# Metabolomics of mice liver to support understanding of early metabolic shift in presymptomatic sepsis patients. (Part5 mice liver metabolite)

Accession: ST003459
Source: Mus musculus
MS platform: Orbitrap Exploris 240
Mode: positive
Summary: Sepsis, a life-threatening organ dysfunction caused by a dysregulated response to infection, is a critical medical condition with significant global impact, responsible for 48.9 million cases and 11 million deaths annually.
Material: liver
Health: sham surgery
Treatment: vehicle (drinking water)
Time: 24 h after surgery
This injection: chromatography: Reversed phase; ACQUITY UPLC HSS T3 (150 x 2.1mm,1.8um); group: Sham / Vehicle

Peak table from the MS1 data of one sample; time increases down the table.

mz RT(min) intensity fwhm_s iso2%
85.028 3.16 1.1e5 6 -
212.113 3.17 8.6e5 5 -
163.060 3.17 5.7e5 5 -
217.068 3.17 4.1e5 5 -
79.956 3.25 1.1e5 78 -
306.159 3.26 1.1e5 5 -
191.103 3.30 3.5e5 5 -
139.050 3.33 1.6e5 5 -
112.051 3.34 4.6e5 5 -
244.093 3.34 2.7e5 5 -
278.117 3.34 1.2e5 5 -
176.972 3.36 2.3e5 189 -
251.106 3.36 1.9e5 5 -
286.122 3.39 2.6e5 6 5
160.133 3.39 8.0e4 4 -
246.145 3.49 2.2e5 5 -
304.162 3.49 1.2e5 5 -
201.087 3.51 1.3e5 5 -
205.118 3.54 1.0e5 5 -
175.108 3.55 3.2e5 5 -
72.081 3.55 1.3e5 6 -
107.070 3.57 1.6e5 6 -
135.969 3.60 4.6e5 74 -
89.964 3.62 8.2e5 15 -
263.889 3.62 2.6e5 123 -
177.956 3.62 1.6e5 129 -
90.948 3.62 8.3e4 130 -
264.873 3.63 3.0e5 123 -
282.883 3.63 1.2e5 122 -
484.828 3.63 1.1e5 78 -
136.062 3.68 2.4e5 5 -
278.572 3.72 1.5e5 7 -
556.138 3.72 7.9e4 6 -
246.145 3.77 3.7e5 5 -
239.113 3.78 1.5e5 5 -
261.094 3.80 1.2e5 5 -
232.027 3.83 2.2e5 4 9
69.070 3.83 1.4e5 5 -
116.107 3.84 5.1e5 5 -
74.096 3.92 2.0e5 3 -
134.961 3.92 8.6e4 115 -
89.964 3.93 7.8e5 13 -
145.050 3.93 1.7e5 6 -
163.060 3.93 9.9e4 5 -
85.028 3.93 8.0e4 6 -
325.113 3.95 8.5e5 5 3
379.121 3.95 7.5e5 6 3
357.139 3.95 5.1e5 5 3
84.044 3.95 1.9e5 27 -
388.181 3.95 1.7e5 6 -
395.095 3.95 1.4e5 5 -
195.086 3.95 9.5e4 6 -
119.959 3.98 1.3e5 11 -
498.296 4.01 1.6e5 4 -
242.089 4.02 4.2e5 5 9
95.153 4.03 7.2e5 5 3
189.123 4.03 3.3e5 4 -
191.103 4.03 1.5e5 5 -
144.102 4.04 8.9e4 6 -
140.152 4.06 1.6e5 5 -
94.147 4.06 8.6e4 6 -
260.172 4.07 8.0e5 6 -
74.096 4.07 2.0e5 7 -
89.964 4.11 7.3e5 6 -
168.066 4.11 3.6e5 8 -
313.310 4.11 1.9e5 334 -
132.102 4.12 5.5e5 2 -
69.045 4.12 4.8e5 24 -
150.055 4.12 3.9e5 8 -
484.828 4.12 9.6e4 7 -
462.825 4.12 8.5e4 7 -
79.956 4.12 8.3e4 7 -
163.940 4.15 1.0e5 115 -
252.144 4.15 9.6e4 19 -
73.969 4.17 3.1e5 66 -
162.956 4.17 2.5e5 118 -
80.049 4.18 1.0e6 17 -
345.224 4.18 1.5e5 4 -
349.962 4.18 8.5e4 7 -
232.027 4.19 6.6e5 5 11
447.202 4.19 3.3e5 4 -
317.116 4.19 2.0e5 4 17
362.113 4.19 1.2e5 4 -
578.297 4.19 1.2e5 3 -
763.311 4.19 1.1e5 3 -
363.121 4.19 1.1e5 4 -
317.182 4.19 1.1e5 4 -
90.971 4.19 1.1e5 154 -
277.024 4.19 1.0e5 5 -
502.130 4.19 8.7e4 3 -
154.084 4.19 8.4e4 5 -
89.964 4.21 5.1e5 3 -
221.096 4.21 1.4e5 4 -
367.143 4.22 1.7e5 3 -
237.090 4.22 9.8e4 4 -
143.082 4.23 1.1e5 3 -
265.112 4.23 9.3e4 5 -
74.096 4.24 4.0e5 14 -
239.113 4.24 3.7e5 3 -
261.094 4.24 3.6e5 3 -
256.139 4.24 3.0e5 3 -
145.050 4.24 1.6e5 3 -
119.959 4.24 1.5e5 17 -
215.994 4.24 1.3e5 2 -
163.060 4.24 9.0e4 3 -
219.134 4.26 5.1e5 4 -
254.139 4.26 1.3e5 5 -
268.141 4.26 1.2e5 4 -
397.133 4.27 8.4e4 3 -
295.066 4.28 9.2e5 3 -
138.043 4.28 5.8e5 4 -
90.055 4.28 4.7e5 3 -
175.002 4.28 3.4e5 5 -
73.969 4.28 2.7e5 32 -
132.066 4.28 2.2e5 4 -
236.971 4.28 1.8e5 3 -
335.006 4.29 6.2e5 5 38
441.155 4.29 1.2e5 3 -
232.129 4.30 5.4e5 3 -
114.091 4.30 2.1e5 9 -
259.171 4.31 1.9e5 2 -
69.045 4.33 4.4e5 8 -
215.994 4.33 1.8e5 4 -
193.064 4.33 1.1e5 4 -
181.026 4.34 1.4e5 3 -
319.140 4.35 1.1e5 4 -
75.044 4.36 9.3e4 8 -
89.964 4.37 4.8e5 42 -
152.107 4.37 4.7e5 7 -
146.118 4.37 4.2e5 9 -
118.966 4.37 1.7e5 42 -
83.060 4.37 9.7e4 23 -
139.050 4.37 9.6e4 4 -
262.129 4.39 7.5e5 3 -
167.091 4.39 6.8e5 10 -
228.098 4.39 2.9e5 3 -
246.145 4.39 2.7e5 4 -
84.044 4.39 2.1e5 144 -
250.080 4.39 1.2e5 2 -
226.082 4.39 1.1e5 2 -
228.134 4.39 9.2e4 4 -
229.118 4.39 8.6e4 4 -
189.073 4.40 5.7e5 9 -
86.096 4.40 3.7e5 4 -
148.977 4.40 1.9e5 74 -
403.230 4.40 1.7e5 3 -
147.044 4.41 3.5e5 3 -
282.006 4.41 3.4e5 3 -
395.232 4.41 2.3e5 2 -
204.063 4.41 1.9e5 3 -
269.113 4.41 1.3e5 3 -
318.120 4.41 8.5e4 3 -
74.096 4.42 3.1e5 13 -
289.151 4.42 2.7e5 2 -
205.118 4.43 2.6e5 3 -
114.091 4.43 1.9e5 12 -
187.108 4.43 1.8e5 3 -
134.081 4.43 1.0e5 4 -
158.154 4.45 1.0e6 3 -
207.080 4.45 3.4e5 3 -
258.181 4.45 3.0e5 3 -
233.113 4.45 1.2e5 4 -
221.095 4.46 8.2e5 4 -
104.053 4.46 2.1e5 5 -
202.119 4.46 1.9e5 5 -
345.224 4.46 1.4e5 3 -
261.094 4.47 1.0e6 4 -
258.108 4.47 8.4e5 3 -
269.161 4.47 6.3e5 4 -
239.113 4.47 5.8e5 3 -
126.066 4.47 5.8e5 3 -
304.139 4.47 5.3e5 3 -
256.139 4.47 5.0e5 3 -
290.182 4.47 3.1e5 2 -
145.050 4.47 2.8e5 3 -
163.060 4.47 1.5e5 4 -
85.028 4.47 1.3e5 5 -
277.068 4.47 1.0e5 3 -
127.039 4.47 8.9e4 4 -
204.087 4.48 4.9e5 3 -
236.113 4.48 3.1e5 3 -
186.076 4.48 2.0e5 3 -
258.095 4.48 1.1e5 4 -
126.055 4.48 8.7e4 5 -
260.197 4.49 9.1e5 3 -
310.176 4.49 7.3e5 4 -
318.177 4.49 3.8e5 3 -
336.711 4.49 3.0e5 2 -
68.129 4.51 5.5e5 2 -
217.118 4.51 4.1e5 3 -
227.103 4.51 3.8e5 3 -
130.050 4.51 3.8e5 3 -
292.685 4.51 3.7e5 2 -
484.117 4.51 3.4e5 3 -
635.141 4.51 2.7e5 2 -
666.071 4.51 2.7e5 3 -
116.071 4.51 1.9e5 20 -
720.998 4.51 1.6e5 3 -
361.003 4.51 1.4e5 3 -
245.113 4.51 8.9e4 6 -
